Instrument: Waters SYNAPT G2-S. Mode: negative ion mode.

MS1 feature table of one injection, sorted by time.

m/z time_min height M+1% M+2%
596.8125 0.58 1.4e2 - -
160.9177 0.59 6.1e2 - -
102.9487 0.59 4.5e2 - -
238.9132 0.59 4.1e2 - -
278.8570 0.59 2.4e2 - -
168.8899 0.59 2.3e2 - -
482.7629 0.59 1.7e2 - -
110.9698 0.59 1.5e2 - -
310.9319 0.60 5.2e2 - -
339.8674 0.60 5.1e2 - -
235.9263 0.60 4.8e2 - -
152.9185 0.60 3.1e2 - -
306.9256 0.60 3.0e2 - -
290.8930 0.60 1.7e2 - -
245.8981 0.60 1.6e2 - -
186.9293 0.61 6.4e2 - -
156.8941 0.61 3.8e2 - -
476.8122 0.61 3.5e2 - -
359.8727 0.61 2.5e2 - -
160.8923 0.61 2.0e2 - -
188.9135 0.62 6.4e2 - -
172.9405 0.63 5.2e2 - -
101.9412 0.66 4.8e2 - -
207.9329 0.66 4.0e2 - -
146.9402 0.71 6.6e2 - -
277.9735 0.80 3.3e2 - -
88.9876 0.85 5.2e2 - -
156.8947 0.88 2.5e2 - -
125.8732 0.91 6.4e2 - -
243.0195 0.91 6.0e2 - -
161.8495 0.91 4.3e2 - -
332.9595 0.91 2.8e2 - -
158.8475 0.95 5.7e2 - -
168.9897 0.95 5.7e2 - -
205.8404 0.95 4.6e2 - -
288.8163 0.95 4.6e2 - -
230.8554 0.95 4.2e2 - -
207.8364 0.95 3.8e2 - -
482.7768 0.95 3.7e2 - -
170.8920 0.95 3.4e2 - -
272.8430 0.95 3.1e2 - -
450.8314 0.97 6.2e2 - -
178.8159 0.97 3.6e2 - -
306.8249 0.97 3.0e2 - -
508.8595 0.99 5.5e2 - -
111.0092 0.99 3.8e2 - -
348.9190 0.99 3.5e2 - -
222.7659 0.99 3.2e2 - -
206.9375 0.99 2.1e2 - -
208.9479 0.99 1.8e2 - -
274.9542 1.01 6.6e2 - -
71.0141 1.01 5.5e2 - -
565.0548 1.01 4.9e2 - -
87.0090 1.01 3.8e2 - -
171.8883 1.01 2.2e2 - -
224.8389 1.01 2.0e2 - -
154.9972 1.03 6.6e2 - -
180.8811 1.03 4.3e2 - -
221.9024 1.03 2.6e2 - -
189.8585 1.05 5.4e2 - -
182.9305 1.05 3.3e2 - -
181.9472 1.07 6.1e2 - -
276.8697 1.07 5.7e2 - -
259.8761 1.07 2.3e2 - -
173.9660 1.09 5.5e2 - -
209.9487 1.09 4.7e2 - -
306.9269 1.09 3.8e2 - -
242.8997 1.09 3.0e2 - -
181.9181 1.09 2.8e2 - -
231.9437 1.09 2.6e2 - -
134.8656 1.09 2.4e2 - -
343.9959 1.09 2.0e2 - -
445.8214 1.09 1.3e2 - -
249.9071 1.10 4.5e2 - -
180.9428 1.10 4.3e2 - -
181.9366 1.10 3.9e2 - -
200.9049 1.10 3.3e2 - -
230.8760 1.10 3.1e2 - -
221.8377 1.10 2.7e2 - -
189.9307 1.10 2.6e2 - -
276.8787 1.10 2.3e2 - -
222.8321 1.12 6.5e2 - -
251.8453 1.12 2.7e2 - -
404.0487 1.14 4.8e2 - -
323.0294 1.14 4.4e2 - -
213.8860 1.14 4.3e2 - -
178.8336 1.14 4.1e2 - -
176.8372 1.14 3.7e2 - -
180.9184 1.14 2.4e2 - -
201.8793 1.14 2.1e2 - -
145.9316 1.14 1.4e2 - -
191.9481 1.17 4.9e2 - -
207.8370 1.17 2.2e2 - -
224.8276 1.19 4.7e2 - -
103.9201 1.21 2.7e2 - -
350.8925 1.21 2.6e2 - -
178.9176 1.21 2.3e2 - -
104.9278 1.21 1.6e2 - -
122.8942 1.22 6.5e2 - -
197.9037 1.22 5.2e2 - -
149.9134 1.22 4.6e2 - -
205.9034 1.22 3.5e2 - -
221.8420 1.22 3.2e2 - -
163.9284 1.22 2.9e2 - -
294.8735 1.22 1.7e2 - -
209.0292 1.24 3.1e2 - -
339.8624 1.25 3.9e2 - -
247.8941 1.25 3.7e2 - -
212.8856 1.25 2.1e2 - -
186.9301 1.25 1.7e2 - -
333.8445 1.25 1.6e2 - -
124.8913 1.27 3.2e2 - -
306.0757 1.28 4.2e2 - -
222.8747 1.28 2.3e2 - -
88.9335 1.28 1.6e2 - -
163.9513 1.30 2.2e2 - -
244.9259 1.30 1.6e2 - -
262.8586 1.31 5.0e2 - -
199.9418 1.31 4.4e2 - -
184.8765 1.31 3.3e2 - -
462.8798 1.31 3.0e2 - -
456.8573 1.31 2.5e2 - -
240.8839 1.31 2.7e2 - -
308.9188 1.31 2.1e2 - -
376.8198 1.31 2.1e2 - -
216.9379 1.31 1.9e2 - -
450.8148 1.31 1.6e2 - -
156.9609 1.32 1.6e2 - -
160.8926 1.33 3.8e2 - -
207.9185 1.33 3.3e2 - -
234.8712 1.34 3.2e2 - -
341.1080 1.34 2.8e2 - -
200.9513 1.34 2.6e2 - -
211.8953 1.34 1.5e2 - -
324.9807 1.37 3.9e2 - -
180.9160 1.37 3.6e2 - -
208.9179 1.37 2.0e2 - -
236.8715 1.37 1.9e2 - -
164.9275 1.38 4.6e2 - -
208.9380 1.38 4.3e2 - -
129.9765 1.38 3.7e2 - -
364.8924 1.38 3.1e2 - -
270.8586 1.38 3.0e2 - -
196.8943 1.39 4.2e2 - -
186.9390 1.39 2.9e2 - -
238.8965 1.39 2.8e2 - -
312.9258 1.39 2.6e2 - -
334.9215 1.39 2.5e2 - -
162.8936 1.39 4.0e2 - -
85.0301 1.39 3.0e2 - -
352.8518 1.39 2.0e2 - -
324.8645 1.39 1.8e2 - -
379.8585 1.39 1.4e2 - -
239.9030 1.40 5.6e2 - -
152.9033 1.40 5.3e2 - -
262.8637 1.40 3.6e2 - -
289.9375 1.40 3.4e2 - -
88.9881 1.41 5.9e2 - -
339.8725 1.41 3.8e2 - -
374.8415 1.41 2.2e2 - -
248.9091 1.42 4.1e2 - -
180.0667 1.43 4.4e2 - -
246.8935 1.43 2.0e2 - -
192.0223 1.43 1.8e2 - -
159.8934 1.44 3.8e2 - -
320.8854 1.44 3.6e2 - -
186.9332 1.44 3.3e2 - -
173.0090 1.44 2.6e2 - -
245.8597 1.44 2.2e2 - -
406.8348 1.44 1.8e2 - -
158.9802 1.44 1.8e2 - -
182.9004 1.45 3.6e2 - -
162.8951 1.45 3.4e2 - -
130.9709 1.45 1.7e2 - -
472.8197 1.45 3.6e2 - -
248.9003 1.45 3.1e2 - -
207.9307 1.45 2.0e2 - -
326.8174 1.45 1.8e2 - -
522.8130 1.45 1.8e2 - -
298.9168 1.46 4.9e2 - -
376.8165 1.46 3.9e2 - -
302.9987 1.46 2.3e2 - -
322.8694 1.46 2.2e2 - -
322.9001 1.46 2.0e2 - -
117.9289 1.46 1.5e2 - -
356.9152 1.47 3.1e2 - -
341.1071 1.47 2.4e2 - -
200.9527 1.47 2.0e2 - -
102.9716 1.47 1.9e2 - -
440.8884 1.48 5.5e2 - -
382.8279 1.48 3.7e2 - -
390.8612 1.48 3.0e2 - -
478.8380 1.48 2.8e2 - -
264.8699 1.48 2.8e2 - -
246.9453 1.48 2.0e2 - -
318.8724 1.48 4.3e2 - -
332.8706 1.48 3.0e2 - -
164.8950 1.48 2.5e2 - -
500.8229 1.48 2.2e2 - -
396.8138 1.48 1.4e2 - -
294.8297 1.49 3.0e2 - -
240.9284 1.49 2.7e2 - -
510.7736 1.49 2.6e2 - -
408.8258 1.49 2.4e2 - -
472.8269 1.49 2.3e2 - -
446.9036 1.49 1.9e2 - -
129.9761 1.50 4.2e2 - -
152.9051 1.50 3.7e2 - -
240.8831 1.50 3.1e2 - -
226.9316 1.50 2.4e2 - -
156.8960 1.50 2.4e2 - -
186.8750 1.50 2.4e2 - -
462.8763 1.50 2.1e2 - -
466.8135 1.50 1.8e2 - -
270.8620 1.50 1.5e2 - -
418.9019 1.51 2.1e2 - -
256.8869 1.51 2.0e2 - -
574.8467 1.51 1.8e2 - -
118.9429 1.52 3.3e2 - -
440.8816 1.52 3.0e2 - -
424.9153 1.52 2.8e2 - -
244.9293 1.52 2.5e2 - -
456.8490 1.52 2.2e2 - -
139.0011 1.52 3.5e2 - -
78.9588 1.52 3.2e2 - -
289.8887 1.52 3.1e2 - -
334.9272 1.52 2.9e2 - -
180.9216 1.52 2.3e2 - -
289.8631 1.52 1.7e2 - -
240.8737 1.54 4.5e2 - -
172.9562 1.54 4.2e2 - -
152.8955 1.54 4.2e2 - -
196.9202 1.54 3.7e2 - -
340.8355 1.54 3.0e2 - -
206.9900 1.54 2.9e2 - -
237.8717 1.54 2.5e2 - -
240.8694 1.54 1.9e2 - -
164.9290 1.54 1.9e2 - -
216.9466 1.55 2.9e2 - -
398.8000 1.56 6.4e2 - -
611.1448 1.56 3.8e2 - -
298.9175 1.56 3.7e2 - -
324.8617 1.56 3.7e2 - -
336.8837 1.56 2.8e2 - -
480.8104 1.56 2.7e2 - -
144.9453 1.57 4.8e2 - -
316.8566 1.57 4.6e2 - -
258.9156 1.57 2.8e2 - -
264.8829 1.57 2.6e2 - -
325.1137 1.57 2.5e2 - -
102.9714 1.57 1.4e2 - -
252.9020 1.57 3.6e2 - -
234.8736 1.57 3.1e2 - -
339.8661 1.57 2.9e2 - -
494.8068 1.57 2.6e2 - -
400.8190 1.57 2.5e2 - -
332.8649 1.59 3.1e2 - -
316.8958 1.59 3.0e2 - -
195.9125 1.60 3.7e2 - -
510.7760 1.60 3.6e2 - -
400.8581 1.60 1.5e2 - -
88.9877 1.61 5.8e2 - -
150.9182 1.61 5.7e2 - -
185.9259 1.61 2.7e2 - -
282.8788 1.61 2.5e2 - -
151.9235 1.61 2.5e2 - -
316.8918 1.61 2.3e2 - -
406.7903 1.61 1.6e2 - -
256.8850 1.61 1.6e2 - -
382.8288 1.61 5.7e2 - -
256.9011 1.61 4.0e2 - -
326.9034 1.61 3.1e2 - -
424.9220 1.61 2.7e2 - -
404.8136 1.61 2.4e2 - -
152.9040 1.62 3.5e2 - -
196.8964 1.63 3.2e2 - -
154.9466 1.63 3.2e2 - -
344.8800 1.64 6.3e2 - -
324.8910 1.64 3.6e2 - -
226.9330 1.64 3.0e2 - -
164.9269 1.64 2.9e2 - -
322.8895 1.64 2.5e2 - -
288.8616 1.64 2.2e2 - -
308.9120 1.64 1.9e2 - -
450.8430 1.65 2.9e2 - -
146.9682 1.65 2.2e2 - -
332.8242 1.65 2.1e2 - -
116.9829 1.65 2.0e2 - -
222.8741 1.66 2.9e2 - -
330.8456 1.66 1.9e2 - -
262.8574 1.67 6.1e2 - -
180.9121 1.67 3.9e2 - -
272.8822 1.67 2.7e2 - -
246.8837 1.67 2.6e2 - -
254.8937 1.67 2.4e2 - -
100.9334 1.67 2.0e2 - -
378.9216 1.67 1.6e2 - -
259.0204 1.67 1.3e2 - -
262.8612 1.67 4.7e2 - -
328.9068 1.67 4.1e2 - -
156.8948 1.67 2.9e2 - -
216.9323 1.68 6.3e2 - -
318.8705 1.68 3.0e2 - -
382.8344 1.68 2.8e2 - -
322.8959 1.68 2.2e2 - -
400.8487 1.68 2.0e2 - -
192.0239 1.68 1.8e2 - -
294.8778 1.69 4.1e2 - -
446.9042 1.69 2.8e2 - -
184.9506 1.69 2.4e2 - -
240.9277 1.70 4.2e2 - -
324.8630 1.70 3.3e2 - -
161.8945 1.70 2.6e2 - -
202.9478 1.70 2.3e2 - -
314.8563 1.70 2.1e2 - -
304.8311 1.70 1.8e2 - -
187.9419 1.70 1.6e2 - -
180.9216 1.71 4.6e2 - -
164.8949 1.71 2.6e2 - -
400.8185 1.71 2.3e2 - -
276.0176 1.72 4.8e2 - -
196.9222 1.72 4.0e2 - -
229.9161 1.72 3.5e2 - -
191.0258 1.72 3.2e2 - -
254.9259 1.72 3.0e2 - -
191.9468 1.72 2.3e2 - -
532.7579 1.72 2.0e2 - -
185.9259 1.72 1.7e2 - -
130.0873 1.72 3.0e2 - -
99.9255 1.72 2.0e2 - -
148.8999 1.74 3.1e2 - -
138.9647 1.74 2.1e2 - -
388.8444 1.75 4.3e2 - -
237.8715 1.75 2.7e2 - -
264.8706 1.75 1.3e2 - -
244.9292 1.76 4.2e2 - -
316.8548 1.76 3.8e2 - -
384.8432 1.76 2.5e2 - -
154.9474 1.76 2.4e2 - -
494.8068 1.76 2.4e2 - -
456.8502 1.76 2.3e2 - -
102.9486 1.76 5.8e2 - -
526.7522 1.76 2.6e2 - -
376.8189 1.77 4.1e2 - -
324.8849 1.77 3.9e2 - -
208.9357 1.77 3.0e2 - -
521.7806 1.77 2.0e2 - -
88.9329 1.77 1.8e2 - -
158.8919 1.77 1.7e2 - -
168.8908 1.78 5.1e2 - -
262.9360 1.78 3.0e2 - -
282.8793 1.78 2.5e2 - -
360.8522 1.78 2.4e2 - -
288.8597 1.78 2.3e2 - -
332.8593 1.78 2.2e2 - -
242.9451 1.80 4.5e2 - -
324.8687 1.80 3.3e2 - -
339.8757 1.80 3.1e2 - -
256.8861 1.80 3.0e2 - -
262.8670 1.80 2.9e2 - -
356.8986 1.80 1.4e2 - -
152.8948 1.80 5.4e2 - -
418.9022 1.80 2.9e2 - -
161.8945 1.80 2.7e2 - -
366.8709 1.80 2.3e2 - -
392.8743 1.80 2.2e2 - -
146.9230 1.80 2.0e2 - -
226.9322 1.81 3.6e2 - -
184.8775 1.81 2.8e2 - -
248.8996 1.84 4.4e2 - -
466.8110 1.84 2.5e2 - -
326.1110 1.84 2.0e2 - -
96.9693 1.84 1.8e2 - -
145.9328 1.85 5.6e2 - -
340.8359 1.85 4.5e2 - -
424.9194 1.85 4.0e2 - -
382.8331 1.85 3.9e2 - -
195.9137 1.85 3.5e2 - -
256.8996 1.85 3.4e2 - -
456.8609 1.85 3.3e2 - -
151.9235 1.85 3.0e2 - -
324.8636 1.85 2.4e2 - -
175.9587 1.85 2.0e2 - -
258.9157 1.86 2.7e2 - -
468.8058 1.86 1.4e2 - -
244.9269 1.87 3.2e2 - -
168.8931 1.87 2.5e2 - -
254.8975 1.87 2.5e2 - -
242.9417 1.88 5.0e2 - -
316.8554 1.88 4.4e2 - -
400.8164 1.88 2.0e2 - -
368.8632 1.88 2.0e2 - -
376.9004 1.88 2.0e2 - -
402.8309 1.88 1.9e2 - -
398.7968 1.89 6.3e2 - -
158.9233 1.89 2.6e2 - -
78.9592 1.89 2.5e2 - -
156.8943 1.89 4.5e2 - -
392.8506 1.89 2.4e2 - -
289.8859 1.90 6.0e2 - -
